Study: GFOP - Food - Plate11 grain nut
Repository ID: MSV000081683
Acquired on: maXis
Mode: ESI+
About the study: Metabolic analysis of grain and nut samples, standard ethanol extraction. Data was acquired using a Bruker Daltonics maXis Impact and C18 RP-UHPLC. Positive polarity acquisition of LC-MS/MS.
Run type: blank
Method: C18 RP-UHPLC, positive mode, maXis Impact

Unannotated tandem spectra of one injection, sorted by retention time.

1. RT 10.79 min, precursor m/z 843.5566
strong (>30%): 843.5549
medium (5-30%): 184.0737
weak (<5%): 87.0445 417.2450 475.2836 523.4793 533.3271 591.3737 707.4460 841.5720

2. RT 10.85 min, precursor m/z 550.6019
strong (>30%): 296.2632 298.3084 494.0052 548.5813

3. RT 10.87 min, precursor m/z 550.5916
strong (>30%): 550.5962
medium (5-30%): 298.3091 548.0541
weak (<5%): 256.2660 313.2822 547.3736 548.3655 548.6007

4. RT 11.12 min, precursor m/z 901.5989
strong (>30%): 599.5027 601.5202 901.5977
medium (5-30%): 261.2220 263.2358 265.2530 339.2895 600.5074 602.5200 603.5380 617.5117 881.7585 882.7633 883.7579

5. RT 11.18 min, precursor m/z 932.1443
strong (>30%): 932.1458
medium (5-30%): 930.6169
weak (<5%): 157.1046 244.1648 447.2990 505.3372 563.3725 601.5168 621.4106 679.4621 737.4813 796.5498

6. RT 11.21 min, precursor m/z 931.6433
strong (>30%): 931.6433
medium (5-30%): 621.4097
weak (<5%): 186.1216 313.1984 601.5128 679.4491 796.5530 929.1562

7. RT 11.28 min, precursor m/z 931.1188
strong (>30%): 931.1209
weak (<5%): 157.1259 200.1187 339.1701 475.2855 533.3265 591.3680 601.5070 603.5234 649.4227 707.4525 928.1436 928.6408 929.1428

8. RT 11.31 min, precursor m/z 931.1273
strong (>30%): 931.1205
weak (<5%): 87.0442 200.1248 417.2424 475.2863 591.3671 601.5193 602.5228 603.5331 604.5253 649.4185 707.4668

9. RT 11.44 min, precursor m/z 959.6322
strong (>30%): 959.6402
medium (5-30%): 175.1338 621.4131
weak (<5%): 186.1163 447.2988 475.2855 533.3311 649.4079 707.4678 737.5115 765.5047 823.5316 957.1548 957.6641

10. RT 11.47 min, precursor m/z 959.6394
strong (>30%): 959.6386
medium (5-30%): 957.1539
weak (<5%): 99.0753 186.1240 203.1310 447.2888 533.3333 649.4063

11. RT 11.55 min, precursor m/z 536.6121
strong (>30%): 536.6128
medium (5-30%): 282.2773 282.3173 283.2823 284.2956 286.3127 299.3090 534.5968
weak (<5%): 280.2664 281.2925 283.3187 520.5816

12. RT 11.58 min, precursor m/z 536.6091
strong (>30%): 536.6139
medium (5-30%): 280.2636 282.2776 282.3153 534.5947
weak (<5%): 281.2891 283.2820 284.2855 284.3326 286.3046 299.3043 520.5889

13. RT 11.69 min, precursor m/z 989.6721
strong (>30%): 989.6761
medium (5-30%): 986.1848
weak (<5%): 591.3653 649.4105 737.5009

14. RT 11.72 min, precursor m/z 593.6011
strong (>30%): 310.3109
medium (5-30%): 309.3250 311.3139 327.3398 328.3390 593.5947

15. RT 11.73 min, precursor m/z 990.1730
strong (>30%): 988.6626 990.1834

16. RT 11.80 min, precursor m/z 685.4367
strong (>30%): 685.4348
weak (<5%): 147.0135

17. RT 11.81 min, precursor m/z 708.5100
strong (>30%): 495.2670 551.3276 552.3342 607.3937 608.3929 663.4517 664.4557
medium (5-30%): 439.2129 496.2623 609.4022 665.4587
weak (<5%): 553.3312 663.3685 708.5060

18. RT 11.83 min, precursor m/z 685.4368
strong (>30%): 685.4354
weak (<5%): 683.4500

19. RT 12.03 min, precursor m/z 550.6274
strong (>30%): 550.6287
weak (<5%): 548.5895

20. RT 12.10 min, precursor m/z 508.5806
strong (>30%): 508.5829
weak (<5%): 256.2969

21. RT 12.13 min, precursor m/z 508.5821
strong (>30%): 508.5833
weak (<5%): 507.3140 508.4861

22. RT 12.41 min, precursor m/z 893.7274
strong (>30%): 893.7262
weak (<5%): 319.2212 638.4628

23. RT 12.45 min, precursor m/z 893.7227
strong (>30%): 893.7192
medium (5-30%): 319.2243
weak (<5%): 613.4910 637.4679 638.4807

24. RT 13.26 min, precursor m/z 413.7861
strong (>30%): 339.2209 340.2246 357.2312
medium (5-30%): 124.9998 163.0155 184.0751 198.9723 321.2092 337.2029 340.1873 341.2356 358.2359 359.2467 360.2462
